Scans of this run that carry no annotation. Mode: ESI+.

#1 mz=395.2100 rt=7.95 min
109.065 = 68%
119.086 = 75%
123.080 = 70%
133.101 = 65%
135.080 = 78%
145.101 = 72%
157.101 = 78%
171.117 = 64%
173.096 = 78%
183.117 = 72%
211.113 = 73%
215.108 = 79%
225.128 = 66%
229.123 = 76%
243.138 = 92%
257.118 = 100%
257.155 = 78%
271.133 = 76%
285.112 = 80%
285.144 = 90%
299.164 = 74%
303.122 = 65%
303.159 = 72%
317.139 = 67%
317.175 = 91%
345.170 = 88%
359.185 = 65%
363.184 = 74%

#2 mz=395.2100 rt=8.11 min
81.070 = 53%
93.070 = 49%
107.085 = 53%
109.065 = 57%
119.086 = 68%
121.101 = 54%
123.081 = 100%
133.101 = 55%
145.101 = 61%
149.096 = 57%
157.101 = 60%
159.117 = 52%
171.117 = 63%
215.108 = 53%
217.122 = 49%
229.123 = 54%
243.139 = 61%
257.117 = 53%
257.153 = 63%
273.185 = 49%
285.149 = 58%
291.195 = 70%
299.164 = 63%
303.159 = 60%
317.170 = 51%
345.170 = 71%
377.199 = 65%
395.208 = 79%

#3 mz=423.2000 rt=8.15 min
95.086 = 60%
107.086 = 56%
119.086 = 58%
123.080 = 58%
133.101 = 58%
157.102 = 64%
171.117 = 51%
173.096 = 50%
183.117 = 51%
203.107 = 53%
211.112 = 55%
225.128 = 73%
239.144 = 52%
243.139 = 51%
253.123 = 63%
257.117 = 53%
257.154 = 54%
267.138 = 82%
271.133 = 54%
285.149 = 68%
313.143 = 100%
327.159 = 82%
331.155 = 72%
345.171 = 67%
373.162 = 62%
391.178 = 69%
391.221 = 54%
405.191 = 61%

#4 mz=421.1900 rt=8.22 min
81.070 = 49%
107.086 = 65%
119.085 = 58%
121.064 = 50%
121.101 = 51%
123.080 = 58%
135.080 = 51%
145.101 = 61%
149.096 = 63%
157.101 = 66%
159.117 = 56%
171.117 = 50%
183.116 = 53%
199.111 = 50%
213.127 = 61%
241.122 = 61%
255.138 = 71%
283.132 = 87%
287.126 = 53%
297.147 = 62%
325.179 = 57%
329.137 = 58%
343.153 = 100%
371.147 = 50%
371.186 = 52%
389.158 = 55%
403.172 = 53%
403.211 = 61%

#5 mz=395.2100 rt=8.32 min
93.070 = 49%
107.086 = 47%
135.080 = 44%
157.101 = 44%
171.117 = 44%
173.096 = 49%
211.113 = 42%
211.148 = 42%
215.107 = 41%
229.123 = 42%
229.159 = 42%
243.139 = 54%
257.154 = 65%
271.133 = 45%
271.166 = 48%
281.154 = 42%
285.148 = 64%
289.143 = 41%
299.164 = 100%
303.123 = 42%
303.159 = 55%
317.175 = 49%
327.159 = 78%
331.190 = 42%
345.169 = 89%
359.185 = 48%
363.183 = 47%
377.198 = 69%

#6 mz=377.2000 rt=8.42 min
93.070 = 21%
107.086 = 21%
115.076 = 23%
119.086 = 25%
145.102 = 23%
157.101 = 20%
159.117 = 21%
173.097 = 21%
185.096 = 21%
225.128 = 26%
239.108 = 20%
239.144 = 24%
243.139 = 19%
257.154 = 20%
267.138 = 22%
271.170 = 28%
281.154 = 30%
285.112 = 20%
285.149 = 32%
299.165 = 50%
313.180 = 25%
317.175 = 26%
327.159 = 28%
331.190 = 19%
341.175 = 43%
345.170 = 31%
359.189 = 58%
377.196 = 100%

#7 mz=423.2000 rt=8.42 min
93.070 = 15%
95.086 = 15%
107.086 = 16%
131.086 = 16%
133.101 = 16%
135.081 = 28%
145.101 = 16%
159.081 = 17%
171.117 = 16%
187.112 = 16%
211.112 = 16%
225.129 = 22%
229.122 = 15%
243.139 = 21%
253.123 = 18%
267.139 = 16%
271.133 = 19%
285.149 = 24%
299.164 = 21%
313.144 = 26%
327.160 = 23%
331.154 = 16%
342.215 = 16%
345.170 = 26%
373.162 = 22%
391.176 = 25%
405.185 = 17%
423.205 = 100%

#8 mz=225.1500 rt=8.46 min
83.086 = 15%
100.112 = 100%
143.118 = 21%

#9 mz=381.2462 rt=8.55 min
81.070 = 15%
93.070 = 17%
95.086 = 16%
105.070 = 15%
107.086 = 15%
109.065 = 11%
119.086 = 12%
121.065 = 11%
121.101 = 17%
123.081 = 12%
131.085 = 9%
133.101 = 14%
145.101 = 10%
147.117 = 9%
157.101 = 11%
159.117 = 12%
161.132 = 9%
171.117 = 12%
177.128 = 14%
187.112 = 9%
229.123 = 12%
243.138 = 10%
271.133 = 14%
285.149 = 14%
303.159 = 11%
331.154 = 11%
349.164 = 11%
381.246 = 100%

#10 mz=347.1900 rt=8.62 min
107.086 = 15%
119.086 = 14%
121.101 = 19%
133.102 = 13%
135.081 = 21%
145.101 = 17%
157.101 = 15%
159.117 = 31%
171.117 = 17%
183.117 = 14%
185.133 = 14%
199.112 = 14%
201.127 = 15%
205.123 = 12%
213.127 = 14%
221.154 = 15%
227.107 = 12%
229.123 = 17%
241.159 = 17%
247.133 = 12%
255.138 = 17%
269.154 = 28%
287.165 = 21%
297.148 = 12%
301.180 = 19%
315.159 = 18%
329.175 = 31%
347.185 = 100%

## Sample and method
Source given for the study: environmental samples
MS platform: Q Exactive
This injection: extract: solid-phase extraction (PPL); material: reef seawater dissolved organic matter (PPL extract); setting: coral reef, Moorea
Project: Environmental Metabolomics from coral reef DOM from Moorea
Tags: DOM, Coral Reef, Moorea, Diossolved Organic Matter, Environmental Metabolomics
